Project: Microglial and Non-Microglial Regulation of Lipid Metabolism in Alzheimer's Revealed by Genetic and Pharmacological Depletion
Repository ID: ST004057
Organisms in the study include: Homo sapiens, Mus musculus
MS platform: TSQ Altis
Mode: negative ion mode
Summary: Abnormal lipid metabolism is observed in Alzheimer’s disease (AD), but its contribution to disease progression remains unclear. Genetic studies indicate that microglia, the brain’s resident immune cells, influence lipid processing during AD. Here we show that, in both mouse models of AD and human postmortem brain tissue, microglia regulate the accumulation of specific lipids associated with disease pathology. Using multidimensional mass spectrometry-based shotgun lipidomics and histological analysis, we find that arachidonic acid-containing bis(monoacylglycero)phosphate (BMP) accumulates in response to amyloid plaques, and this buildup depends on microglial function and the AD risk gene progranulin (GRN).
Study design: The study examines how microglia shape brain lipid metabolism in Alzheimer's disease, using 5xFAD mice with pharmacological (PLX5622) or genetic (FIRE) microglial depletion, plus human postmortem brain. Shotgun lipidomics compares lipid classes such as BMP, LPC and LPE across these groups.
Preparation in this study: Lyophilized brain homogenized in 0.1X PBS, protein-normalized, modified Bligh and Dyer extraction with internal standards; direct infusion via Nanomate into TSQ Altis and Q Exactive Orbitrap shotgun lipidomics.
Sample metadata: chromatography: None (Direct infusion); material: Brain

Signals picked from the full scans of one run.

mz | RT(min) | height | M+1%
858.3 | 0.61 | 1.5e5 | -
797.3 | 0.61 | 1.2e5 | -
980.4 | 0.61 | 9.1e4 | -
896.6 | 0.61 | 8.8e4 | -
970.5 | 0.61 | 8.5e4 | -
600.8 | 0.61 | 8.4e4 | -
612.5 | 0.61 | 8.2e4 | -
959.3 | 0.61 | 7.9e4 | -
611.4 | 0.61 | 7.8e4 | -
974.2 | 0.61 | 6.8e4 | -
635.6 | 0.61 | 6.1e4 | -
812.1 | 0.63 | 1.3e5 | -
755.4 | 0.63 | 1.3e5 | -
813.0 | 0.63 | 1.2e5 | -
780.1 | 0.63 | 1.1e5 | -
698.7 | 0.63 | 1.0e5 | -
602.6 | 0.63 | 1.0e5 | -
937.9 | 0.63 | 9.5e4 | 91
714.1 | 0.63 | 9.4e4 | -
617.6 | 0.63 | 8.9e4 | -
850.1 | 0.63 | 8.7e4 | -
872.0 | 0.63 | 8.4e4 | -
604.2 | 0.63 | 8.0e4 | -
619.3 | 0.63 | 7.9e4 | -
862.2 | 0.63 | 7.8e4 | -
651.2 | 0.63 | 7.1e4 | -
758.4 | 0.64 | 1.3e5 | -
645.1 | 0.64 | 1.2e5 | -
869.7 | 0.64 | 1.1e5 | -
631.4 | 0.64 | 1.1e5 | -
902.7 | 0.64 | 1.0e5 | -
904.4 | 0.64 | 1.0e5 | -
667.5 | 0.64 | 9.1e4 | -
827.9 | 0.64 | 9.1e4 | -
616.1 | 0.64 | 7.9e4 | -
613.9 | 0.64 | 6.8e4 | -
761.2 | 0.65 | 1.5e5 | -
624.8 | 0.65 | 1.1e5 | -
919.1 | 0.65 | 1.1e5 | 81
879.9 | 0.65 | 1.1e5 | -
907.4 | 0.65 | 9.7e4 | -
876.3 | 0.65 | 9.7e4 | -
983.8 | 0.65 | 8.5e4 | -
647.8 | 0.65 | 8.4e4 | -
677.7 | 0.67 | 1.1e5 | -
979.4 | 0.67 | 1.0e5 | -
829.4 | 0.67 | 1.0e5 | -
913.6 | 0.67 | 1.0e5 | -
641.5 | 0.67 | 9.4e4 | -
722.1 | 0.67 | 9.3e4 | -
712.8 | 0.67 | 8.8e4 | -
804.2 | 0.67 | 8.2e4 | -
977.1 | 0.67 | 7.1e4 | -
798.2 | 0.68 | 1.3e5 | -
718.0 | 0.68 | 9.2e4 | -
948.9 | 0.68 | 8.8e4 | -
613.4 | 0.68 | 8.7e4 | -
639.5 | 0.68 | 8.3e4 | -
995.3 | 0.68 | 7.9e4 | -
602.1 | 0.68 | 7.4e4 | -
807.1 | 0.69 | 1.4e5 | -
610.6 | 0.69 | 1.3e5 | -
870.6 | 0.69 | 1.3e5 | -
813.4 | 0.69 | 1.2e5 | -
818.0 | 0.69 | 1.2e5 | -
842.2 | 0.69 | 1.1e5 | -
665.8 | 0.69 | 1.0e5 | -
990.7 | 0.69 | 9.8e4 | -
653.1 | 0.69 | 9.6e4 | -
633.4 | 0.69 | 9.0e4 | -
972.3 | 0.69 | 8.4e4 | 96
634.5 | 0.69 | 7.2e4 | -
615.8 | 0.69 | 5.9e4 | -
738.8 | 0.71 | 1.5e5 | -
897.7 | 0.71 | 1.2e5 | -
694.3 | 0.71 | 1.1e5 | -
800.9 | 0.71 | 1.1e5 | -
817.0 | 0.71 | 1.0e5 | -
703.6 | 0.71 | 1.0e5 | -
938.5 | 0.71 | 1.0e5 | -
629.4 | 0.71 | 5.5e4 | -
827.1 | 0.72 | 1.3e5 | -
809.4 | 0.72 | 1.2e5 | -
825.3 | 0.72 | 1.2e5 | -
864.6 | 0.72 | 1.2e5 | -
867.1 | 0.72 | 1.2e5 | -
919.5 | 0.72 | 1.1e5 | -
685.2 | 0.72 | 1.1e5 | -
863.9 | 0.72 | 1.0e5 | -
690.1 | 0.72 | 9.6e4 | -
725.9 | 0.72 | 9.4e4 | -
802.1 | 0.72 | 9.4e4 | -
922.2 | 0.72 | 9.3e4 | -
891.6 | 0.72 | 9.2e4 | -
910.1 | 0.72 | 8.8e4 | -
633.7 | 0.72 | 7.0e4 | -
872.5 | 0.73 | 1.2e5 | -
672.7 | 0.73 | 1.1e5 | -
984.3 | 0.73 | 1.0e5 | -
915.1 | 0.73 | 1.0e5 | -
652.7 | 0.73 | 1.0e5 | -
944.7 | 0.73 | 1.0e5 | -
933.0 | 0.73 | 8.5e4 | -
967.4 | 0.73 | 6.8e4 | -
710.6 | 0.75 | 2.0e5 | -
817.4 | 0.75 | 1.2e5 | -
765.3 | 0.75 | 1.2e5 | -
945.6 | 0.75 | 1.2e5 | 77
912.9 | 0.75 | 1.1e5 | -
906.8 | 0.75 | 1.0e5 | -
993.8 | 0.75 | 1.0e5 | -
983.1 | 0.75 | 9.5e4 | -
650.8 | 0.75 | 8.4e4 | -
727.1 | 0.75 | 8.1e4 | -
701.0 | 0.76 | 1.2e5 | -
882.2 | 0.76 | 1.2e5 | -
808.2 | 0.76 | 1.1e5 | -
761.3 | 0.76 | 1.0e5 | -
976.6 | 0.76 | 9.8e4 | 76
638.9 | 0.76 | 9.3e4 | -
948.4 | 0.76 | 9.2e4 | -
924.1 | 0.76 | 9.2e4 | -
999.2 | 0.76 | 8.7e4 | -
851.9 | 0.76 | 8.3e4 | -
943.3 | 0.76 | 8.1e4 | -
665.4 | 0.76 | 7.9e4 | -
668.4 | 0.76 | 7.7e4 | -
892.9 | 0.78 | 1.3e5 | -
883.1 | 0.78 | 1.3e5 | -
806.3 | 0.78 | 1.3e5 | -
609.3 | 0.78 | 1.2e5 | -
705.4 | 0.78 | 1.0e5 | -
784.1 | 0.78 | 9.9e4 | -
649.9 | 0.78 | 9.7e4 | -
998.3 | 0.78 | 8.3e4 | -
957.5 | 0.78 | 8.3e4 | -
607.3 | 0.78 | 7.5e4 | -
661.1 | 0.79 | 1.9e5 | -
781.4 | 0.79 | 1.3e5 | -
727.8 | 0.79 | 1.2e5 | -
769.8 | 0.79 | 1.0e5 | -
701.9 | 0.79 | 1.0e5 | -
655.5 | 0.79 | 8.6e4 | -
645.1 | 0.79 | 8.5e4 | -
975.2 | 0.79 | 8.2e4 | -
611.4 | 0.79 | 8.0e4 | -
845.3 | 0.80 | 1.5e5 | -
842.6 | 0.80 | 1.5e5 | -
740.9 | 0.80 | 1.0e5 | -
915.9 | 0.80 | 1.0e5 | -
860.3 | 0.80 | 9.3e4 | -
874.3 | 0.80 | 8.9e4 | -
905.3 | 0.80 | 7.9e4 | -
865.0 | 0.82 | 1.6e5 | -
762.7 | 0.82 | 1.4e5 | -
931.0 | 0.82 | 1.0e5 | -
859.2 | 0.82 | 9.9e4 | -
962.3 | 0.82 | 9.6e4 | -
902.0 | 0.82 | 9.4e4 | -
977.2 | 0.82 | 9.0e4 | -
861.3 | 0.83 | 1.3e5 | -
711.6 | 0.83 | 1.0e5 | -
942.5 | 0.83 | 9.3e4 | -
696.5 | 0.83 | 7.9e4 | -
997.7 | 0.83 | 7.4e4 | -
852.5 | 0.84 | 2.2e5 | -
653.6 | 0.84 | 1.0e5 | -
755.2 | 0.84 | 1.0e5 | -
698.7 | 0.84 | 8.8e4 | -
641.3 | 0.84 | 8.1e4 | -
652.4 | 0.84 | 6.3e4 | -
877.8 | 0.86 | 1.1e5 | -
925.1 | 0.86 | 1.1e5 | -
730.2 | 0.86 | 1.0e5 | -
959.9 | 0.86 | 1.0e5 | -
912.5 | 0.86 | 9.7e4 | -
669.8 | 0.86 | 8.7e4 | -
978.0 | 0.86 | 8.1e4 | -
818.2 | 0.87 | 1.4e5 | -
615.4 | 0.87 | 1.1e5 | -
760.0 | 0.87 | 1.0e5 | -
970.3 | 0.87 | 9.5e4 | -
824.6 | 0.88 | 1.3e5 | -
828.9 | 0.88 | 1.1e5 | 80
880.4 | 0.88 | 1.0e5 | -
899.1 | 0.88 | 8.6e4 | -
622.0 | 0.88 | 7.6e4 | -
771.1 | 0.90 | 1.5e5 | -
684.3 | 0.90 | 1.0e5 | -
715.4 | 0.90 | 8.7e4 | -
782.0 | 0.91 | 9.1e4 | -
697.4 | 0.91 | 8.4e4 | -
602.0 | 0.91 | 7.9e4 | -
683.5 | 0.91 | 7.4e4 | -
827.0 | 0.92 | 1.1e5 | -
